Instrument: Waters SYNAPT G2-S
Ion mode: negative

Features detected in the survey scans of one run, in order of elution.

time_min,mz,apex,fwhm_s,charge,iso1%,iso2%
7.48,593.357,1.0e3,20,-,-,-
7.48,269.173,8.7e2,20,-,-,-
7.48,489.202,8.3e2,35,-,-,-
7.48,383.201,6.7e2,28,-,-,-
7.48,461.267,6.3e2,35,-,-,-
7.48,333.203,3.7e2,25,-,-,-
7.48,216.852,3.4e2,40,-,-,-
7.48,118.932,2.1e2,20,-,-,-
7.54,183.138,1.5e3,23,-,-,-
7.54,209.153,1.2e3,20,-,-,-
7.54,371.201,1.1e3,28,-,-,-
7.54,377.227,5.2e2,33,-,-,-
7.54,246.070,5.0e2,36,-,-,-
7.54,351.176,4.6e2,32,-,-,-
7.54,223.169,3.5e2,33,-,-,-
7.54,471.286,2.5e2,32,-,-,-
7.62,453.167,1.7e3,23,-,-,-
7.62,473.263,1.3e3,20,-,-,-
7.62,277.140,1.2e3,35,-,-,-
7.62,197.154,9.4e2,33,-,-,-
7.62,361.218,8.8e2,15,-,-,-
7.62,469.272,8.7e2,45,-,-,-
7.62,281.173,4.9e2,45,-,-,-
7.62,449.208,4.6e2,12,-,-,-
7.62,359.201,3.7e2,28,-,-,-
7.62,385.182,2.8e2,33,-,-,-
7.62,459.287,2.4e2,28,-,-,-
7.68,393.184,1.8e3,32,1,20,-
7.68,333.165,1.1e3,16,-,-,-
7.68,347.201,6.8e2,40,-,-,-
7.68,361.162,4.8e2,20,-,-,-
7.68,240.908,3.1e2,87,-,-,-
7.68,396.882,2.9e2,33,-,-,-
7.68,383.235,2.2e2,35,-,-,-
7.74,279.611,2.1e3,33,2,56,-
7.74,393.165,1.5e3,36,-,-,-
7.74,409.180,8.8e2,15,-,-,-
7.74,183.010,4.4e2,28,-,-,-
7.74,121.029,2.7e2,48,-,-,-
7.82,399.196,1.6e3,13,-,-,-
7.82,481.271,9.8e2,25,-,-,-
7.82,289.616,9.5e2,28,-,-,-
7.82,283.188,2.4e2,20,-,-,-
7.82,148.899,1.8e2,56,-,-,-
7.87,465.202,2.1e3,13,-,-,-
7.87,441.245,8.1e2,16,-,-,-
7.87,225.065,6.3e2,25,-,-,-
7.87,480.267,4.7e2,32,-,-,-
7.87,174.863,2.8e2,59,-,-,-
7.87,144.044,2.0e2,31,-,-,-
7.87,179.052,1.8e2,28,-,-,-
7.95,102.949,5.3e2,71,-,-,-
7.95,394.169,4.3e2,36,-,-,-
7.95,385.217,3.3e2,23,-,-,-
7.95,394.887,2.0e2,64,-,-,-
8.01,489.269,3.0e2,28,-,-,-
8.01,134.062,2.5e2,32,-,-,-
8.09,271.061,9.8e2,20,-,-,-
8.09,485.268,8.5e2,15,-,-,-
8.09,241.177,2.5e2,36,-,-,-
8.09,157.930,2.5e2,72,-,-,-
8.09,279.157,1.8e2,15,-,-,-
8.15,146.938,5.3e2,81,-,-,-
8.15,529.292,4.7e2,20,-,-,-
8.15,399.233,3.0e2,40,-,-,-
8.20,313.233,5.4e2,36,-,-,-
8.20,269.128,4.2e2,16,-,-,-
8.20,395.240,3.0e2,44,-,-,-
8.20,199.850,2.2e2,59,-,-,-
8.20,256.844,2.0e2,31,-,-,-
8.28,343.245,2.0e3,16,-,-,-
8.28,327.186,4.5e2,28,-,-,-
8.28,229.178,3.4e2,24,-,-,-
8.28,250.839,2.2e2,31,-,-,-
8.34,166.909,2.2e2,36,-,-,-
8.34,191.019,1.5e2,33,-,-,-
8.42,311.218,3.1e2,36,-,-,-
8.42,551.291,1.7e2,36,-,-,-
8.48,573.169,1.3e3,28,-,-,-
8.48,260.913,3.7e2,61,-,-,-
8.55,473.273,6.2e2,56,-,-,-
8.55,349.200,5.0e2,15,-,-,-
8.55,192.927,4.3e2,132,-,-,-
8.61,311.165,1.0e3,89,-,-,-
8.61,233.152,8.1e2,16,-,-,-
8.61,398.879,2.5e2,23,-,-,-
8.75,271.225,9.2e2,33,-,-,-
8.75,269.209,6.6e2,61,-,-,-
8.75,315.250,5.9e2,16,-,-,-
8.75,309.170,5.6e2,56,-,-,-
8.75,756.801,1.7e2,28,-,-,-
8.81,297.240,1.3e3,16,-,-,-
8.81,241.180,5.3e2,44,-,-,-
8.81,196.902,2.4e2,36,-,-,-
8.88,146.923,4.0e2,128,-,-,-
8.88,697.349,1.5e2,33,-,-,-
8.94,312.166,4.4e2,25,-,-,-
8.94,283.224,3.2e2,36,-,-,-
8.94,333.132,2.4e2,76,-,-,-
9.02,243.194,5.6e2,61,-,-,-
9.02,279.158,2.9e2,40,-,-,-
9.08,255.194,5.1e2,53,-,-,-
9.08,295.224,4.9e2,23,-,-,-
9.08,250.839,2.1e2,23,-,-,-
9.08,816.673,1.8e2,33,-,-,-
9.08,299.219,1.8e2,32,-,-,-
9.27,407.179,1.3e3,43,-,-,-
9.27,396.884,6.2e2,84,-,-,-
9.27,353.194,3.7e2,84,-,-,-
9.27,412.857,2.3e2,63,-,-,-
9.27,439.266,1.6e2,36,-,-,-
9.35,698.768,4.8e2,69,-,-,-
9.35,240.908,2.7e2,23,-,-,-
9.35,279.162,2.6e2,36,-,-,-
9.35,107.050,2.0e2,56,-,-,-
9.41,307.191,2.1e3,32,1,16,-
9.41,328.899,6.3e2,64,-,-,-
9.41,150.915,4.4e2,119,-,-,-
9.41,176.894,3.0e2,68,-,-,-
9.41,195.050,3.0e2,78,-,-,-
9.41,824.701,2.9e2,56,-,-,-
9.41,191.018,1.9e2,37,-,-,-
9.41,802.670,1.9e2,28,-,-,-
9.41,800.711,1.6e2,25,-,-,-
9.49,190.927,1.2e3,40,-,-,-
9.49,216.852,1.1e3,28,-,-,-
9.49,326.898,8.3e2,37,-,-,-
9.49,442.886,7.5e2,84,-,-,-
9.49,177.902,5.9e2,52,-,-,-
9.49,258.913,5.7e2,53,-,-,-
9.49,656.870,5.2e2,65,-,-,-
9.49,546.824,5.1e2,48,-,-,-
9.49,100.926,4.7e2,20,-,-,-
9.49,294.826,4.4e2,43,-,-,-
9.49,636.810,4.3e2,28,-,-,-
9.49,614.811,3.5e2,53,-,-,-
9.49,704.717,3.4e2,40,-,-,-
9.49,199.850,3.4e2,48,-,-,-
9.49,384.854,3.4e2,36,-,-,-
9.49,181.990,3.4e2,48,-,-,-
9.49,462.869,2.8e2,73,-,-,-
9.49,172.957,2.5e2,76,-,-,-
9.49,688.737,2.4e2,81,-,-,-
9.49,231.929,2.3e2,125,-,-,-
9.49,706.785,1.8e2,28,-,-,-
9.55,337.201,1.9e3,41,-,-,-
9.55,102.957,1.4e3,201,-,-,-
9.55,431.185,1.4e3,56,1,45,22
9.55,187.006,1.3e3,85,-,-,-
9.55,206.896,1.2e3,69,-,-,-
9.55,114.934,9.7e2,52,-,-,-
9.55,256.843,7.4e2,24,-,-,-
9.55,118.926,7.3e2,76,-,-,-
9.55,195.904,4.9e2,50,-,-,-
9.55,510.785,4.8e2,56,-,-,-
9.55,264.854,4.2e2,56,-,-,-
9.55,646.754,4.1e2,76,-,-,-
9.55,332.840,3.7e2,69,-,-,-
9.55,184.915,3.5e2,93,-,-,-
9.55,846.699,3.1e2,43,-,-,-
9.55,738.740,2.3e2,20,-,-,-
9.55,724.856,2.1e2,65,-,-,-
9.55,172.989,1.8e2,37,-,-,-
9.61,342.868,1.4e3,52,-,-,-
9.61,165.978,1.3e3,85,-,-,-
9.61,104.954,5.9e2,33,-,-,-
9.61,630.784,5.4e2,61,-,-,-
9.61,154.947,5.2e2,65,-,-,-
9.61,191.055,3.1e2,89,-,-,-
9.61,526.760,2.7e2,35,-,-,-
9.61,772.784,2.7e2,36,-,-,-
9.61,280.896,2.1e2,25,-,-,-
9.69,274.882,2.0e3,61,1,14,-
9.69,426.826,9.8e2,48,-,-,-
9.69,410.854,9.5e2,48,-,-,-
9.69,377.266,7.3e2,65,-,-,-
9.69,478.839,6.6e2,43,-,-,-
9.69,766.755,6.4e2,37,-,-,-
9.69,265.901,5.6e2,112,-,-,-
9.69,714.741,4.9e2,40,-,-,-
9.69,165.041,4.1e2,76,-,-,-
9.69,578.859,4.1e2,45,-,-,-
9.69,321.206,3.8e2,53,-,-,-
9.69,832.732,3.8e2,36,-,-,-
9.69,840.679,3.5e2,43,-,-,-
9.69,844.655,2.9e2,48,-,-,-
9.69,298.154,2.9e2,28,-,-,-
9.69,212.001,2.6e2,60,-,-,-
9.69,543.150,2.4e2,32,-,-,-
9.69,750.779,2.3e2,65,-,-,-
9.69,233.969,2.3e2,17,-,-,-
9.69,129.935,2.3e2,32,-,-,-
9.69,236.839,2.2e2,36,-,-,-
9.69,604.784,2.0e2,33,-,-,-
9.69,808.730,2.0e2,32,-,-,-
9.74,178.050,1.5e3,256,1,22,-
9.74,353.137,1.1e3,17,-,-,-
9.74,394.884,8.9e2,85,-,-,-
9.74,306.819,8.0e2,48,1,23,-
9.74,494.812,6.9e2,53,-,-,-
9.74,510.872,5.0e2,80,-,-,-
9.74,578.771,4.9e2,33,-,-,-
9.74,374.809,4.5e2,53,-,-,-
9.74,134.061,4.1e2,129,-,-,-
9.74,442.798,4.0e2,81,-,-,-
9.74,199.848,4.0e2,33,-,-,-
9.74,730.801,3.4e2,71,-,-,-
9.74,606.857,3.2e2,45,-,-,-
9.74,646.842,2.7e2,33,-,-,-
9.74,812.670,1.8e2,32,-,-,-
9.74,800.785,1.5e2,17,-,-,-
9.82,238.833,1.3e3,48,-,-,-
9.82,358.841,8.5e2,53,-,-,-
9.82,662.815,5.8e2,71,-,-,-
9.82,764.746,4.6e2,23,-,-,-
9.82,816.761,4.0e2,60,-,-,-
9.82,201.857,3.9e2,76,-,-,-
9.82,434.182,3.7e2,36,-,-,-
9.82,622.830,3.3e2,23,-,-,-
9.82,842.689,3.3e2,25,-,-,-
9.82,662.726,3.3e2,68,-,-,-
9.82,762.755,3.3e2,40,-,-,-
9.82,652.768,2.9e2,61,-,-,-
9.82,236.959,2.9e2,84,-,-,-
9.82,678.710,2.5e2,32,-,-,-
9.82,826.705,2.4e2,68,-,-,-
9.88,341.137,8.0e2,28,-,-,-
9.88,416.866,6.1e2,40,-,-,-
9.88,782.726,5.1e2,61,-,-,-
9.88,528.842,4.4e2,52,-,-,-
9.88,774.776,4.0e2,40,-,-,-
9.88,798.692,3.3e2,40,-,-,-
9.88,682.795,2.5e2,97,-,-,-
9.88,772.699,2.4e2,52,-,-,-
9.88,732.797,2.2e2,23,-,-,-
9.88,207.897,1.8e2,28,-,-,-
9.96,157.011,5.8e2,65,-,-,-
9.96,290.856,5.8e2,48,-,-,-
9.96,239.833,4.1e2,53,-,-,-
9.96,842.752,3.9e2,28,-,-,-
9.96,272.880,3.4e2,61,-,-,-
9.96,758.801,3.0e2,93,-,-,-
9.96,726.704,2.7e2,68,-,-,-
9.96,322.794,2.6e2,48,-,-,-
9.96,184.863,2.6e2,25,-,-,-
9.96,830.645,2.5e2,61,-,-,-
9.96,238.812,2.4e2,77,-,-,-
9.96,638.804,2.2e2,20,-,-,-
9.96,732.719,1.8e2,60,-,-,-
10.02,101.934,1.0e3,132,-,-,-
10.02,222.839,8.1e2,65,1,26,-
10.02,212.909,7.8e2,140,-,-,-
10.02,562.796,6.8e2,56,-,-,-
10.02,374.806,5.5e2,36,-,-,-
10.02,730.713,4.1e2,33,-,-,-
10.02,822.702,3.5e2,32,-,-,-
10.02,538.872,2.9e2,68,-,-,-
10.02,294.177,2.5e2,104,-,-,-
10.02,621.838,2.4e2,23,-,-,-
10.02,303.195,2.0e2,23,-,-,-
10.08,200.857,1.8e3,73,-,-,-
10.08,646.761,2.8e2,36,-,-,-
10.08,444.884,2.8e2,25,-,-,-
10.08,736.742,2.7e2,45,-,-,-
10.08,324.887,2.3e2,53,-,-,-
10.16,433.184,4.4e2,51,-,-,-
10.16,312.832,4.2e2,80,-,-,-
10.16,830.710,2.0e2,48,-,-,-
10.16,782.738,2.0e2,36,-,-,-
10.16,137.891,1.7e2,28,-,-,-
10.16,230.897,1.6e2,16,-,-,-
10.21,333.131,1.5e3,28,-,-,-
10.21,500.830,7.9e2,16,-,-,-
10.21,814.673,4.8e2,21,-,-,-
10.21,432.843,4.5e2,33,-,-,-
10.21,365.134,4.1e2,32,-,-,-
10.21,746.684,3.7e2,89,-,-,-
10.21,630.778,3.4e2,23,-,-,-
10.21,348.813,3.1e2,25,-,-,-
10.21,338.863,2.7e2,41,-,-,-
10.21,299.145,2.5e2,53,-,-,-
10.21,453.920,1.9e2,28,-,-,-
10.21,433.054,1.8e2,28,-,-,-
10.21,101.941,1.8e2,68,-,-,-
10.21,490.801,1.6e2,48,-,-,-
10.29,128.928,8.5e2,144,-,-,-
10.29,145.923,5.7e2,77,-,-,-
10.29,348.879,4.3e2,48,-,-,-
10.29,295.154,3.2e2,28,-,-,-
10.29,594.745,2.8e2,32,-,-,-
10.29,142.925,2.4e2,20,-,-,-
10.29,279.159,2.1e2,33,-,-,-
10.29,228.883,1.9e2,36,-,-,-
10.35,560.791,3.1e2,28,-,-,-
10.35,183.011,2.8e2,36,-,-,-
10.35,690.816,2.6e2,53,-,-,-
10.35,228.901,2.6e2,65,-,-,-
10.35,202.855,2.0e2,15,-,-,-
10.35,516.808,1.9e2,28,-,-,-
10.43,280.897,5.8e2,48,-,-,-
10.43,798.702,4.9e2,48,-,-,-
10.43,432.839,3.5e2,76,-,-,-
10.43,264.963,3.5e2,68,-,-,-
10.43,376.898,3.0e2,93,-,-,-
10.43,816.690,2.4e2,36,-,-,-
10.49,612.807,3.0e2,68,-,-,-
10.49,172.940,2.5e2,51,-,-,-
10.49,167.032,2.0e2,28,-,-,-
10.49,202.883,1.7e2,28,-,-,-
10.55,756.802,1.1e3,81,-,-,-
10.55,748.775,3.3e2,20,-,-,-
10.55,328.806,3.2e2,51,-,-,-
10.55,738.742,3.1e2,48,-,-,-
10.55,586.792,2.9e2,20,-,-,-
10.55,664.814,2.8e2,48,-,-,-
10.55,680.786,2.6e2,113,-,-,-
10.55,516.797,1.6e2,20,-,-,-
10.55,809.742,1.6e2,31,-,-,-
10.62,170.943,6.1e2,64,-,-,-
10.62,460.858,4.5e2,25,-,-,-
10.62,774.779,4.0e2,31,-,-,-
10.62,246.036,4.0e2,101,-,-,-
10.62,237.942,3.6e2,176,-,-,-
10.62,612.799,3.3e2,40,-,-,-
10.62,254.901,3.1e2,28,-,-,-
10.62,198.863,3.0e2,60,-,-,-
10.62,537.876,2.9e2,136,-,-,-
10.62,848.697,2.8e2,48,-,-,-
10.62,646.845,2.3e2,28,-,-,-
10.62,233.971,1.9e2,16,-,-,-
10.68,654.783,3.4e2,96,-,-,-
10.68,364.855,2.4e2,48,-,-,-
10.68,724.863,2.2e2,36,-,-,-
10.82,385.933,4.4e2,73,-,-,-
10.82,558.789,4.1e2,81,-,-,-
10.82,141.923,3.6e2,168,-,-,-
10.82,846.711,3.5e2,35,-,-,-
10.82,532.779,1.7e2,36,-,-,-
10.82,187.022,1.5e2,48,-,-,-
10.90,348.887,1.4e3,36,-,-,-
10.90,340.198,9.4e2,44,-,-,-
10.90,696.766,3.9e2,56,-,-,-
10.90,794.693,2.4e2,48,-,-,-
10.90,606.855,2.2e2,20,-,-,-
10.90,686.725,1.6e2,56,-,-,-
10.90,818.684,1.2e2,41,-,-,-
10.95,584.789,5.3e2,51,-,-,-
10.95,600.774,1.5e2,16,-,-,-
11.01,778.721,5.2e2,61,-,-,-
11.01,762.751,5.1e2,28,-,-,-
11.01,278.969,2.4e2,31,-,-,-
11.01,266.149,2.2e2,28,-,-,-
11.01,426.831,2.0e2,25,-,-,-
11.01,145.050,1.6e2,28,-,-,-
11.09,846.702,5.2e2,31,-,-,-
11.09,538.876,3.9e2,36,-,-,-
11.09,746.763,3.3e2,33,-,-,-
11.09,757.808,2.6e2,44,-,-,-
11.09,263.957,2.0e2,41,-,-,-
11.09,838.670,1.7e2,31,-,-,-
11.15,668.751,5.0e2,124,-,-,-
11.15,205.936,4.6e2,97,-,-,-
11.15,364.860,3.7e2,25,-,-,-
11.15,644.748,2.9e2,64,-,-,-
11.15,670.755,2.9e2,53,-,-,-
11.23,142.996,4.3e2,56,-,-,-
11.23,196.023,3.6e2,148,-,-,-
11.23,294.179,2.7e2,35,-,-,-
11.23,341.190,2.3e2,81,-,-,-
11.23,834.726,1.6e2,31,-,-,-
11.23,839.722,1.3e2,40,-,-,-
11.28,722.757,3.3e2,35,-,-,-
11.28,187.096,3.2e2,115,-,-,-
11.28,848.758,2.5e2,28,-,-,-
11.28,766.743,2.4e2,28,-,-,-
11.28,168.989,2.0e2,72,-,-,-
11.28,674.842,1.6e2,104,-,-,-
11.28,197.067,1.5e2,48,-,-,-
11.36,145.924,5.0e2,35,-,-,-
11.36,808.816,4.9e2,84,-,-,-
11.36,570.818,4.3e2,69,-,-,-
11.36,773.780,3.8e2,40,-,-,-
11.36,836.677,2.3e2,100,-,-,-
11.36,349.007,2.0e2,40,-,-,-
11.36,101.941,1.8e2,48,-,-,-
11.36,444.883,1.7e2,64,-,-,-
11.42,610.804,7.3e2,152,-,-,-
11.42,448.826,3.2e2,72,-,-,-
11.42,606.858,2.3e2,100,-,-,-
11.42,167.034,1.8e2,28,-,-,-
11.42,275.023,1.7e2,44,-,-,-
11.42,183.011,1.6e2,36,-,-,-
11.48,516.806,5.4e2,53,-,-,-
11.48,537.880,3.2e2,48,-,-,-
11.48,341.000,2.8e2,132,-,-,-
11.48,256.901,2.6e2,64,-,-,-
11.48,118.928,2.5e2,44,-,-,-
11.48,794.703,2.2e2,51,-,-,-
11.48,832.748,1.8e2,40,-,-,-
11.56,814.762,5.2e2,40,-,-,-
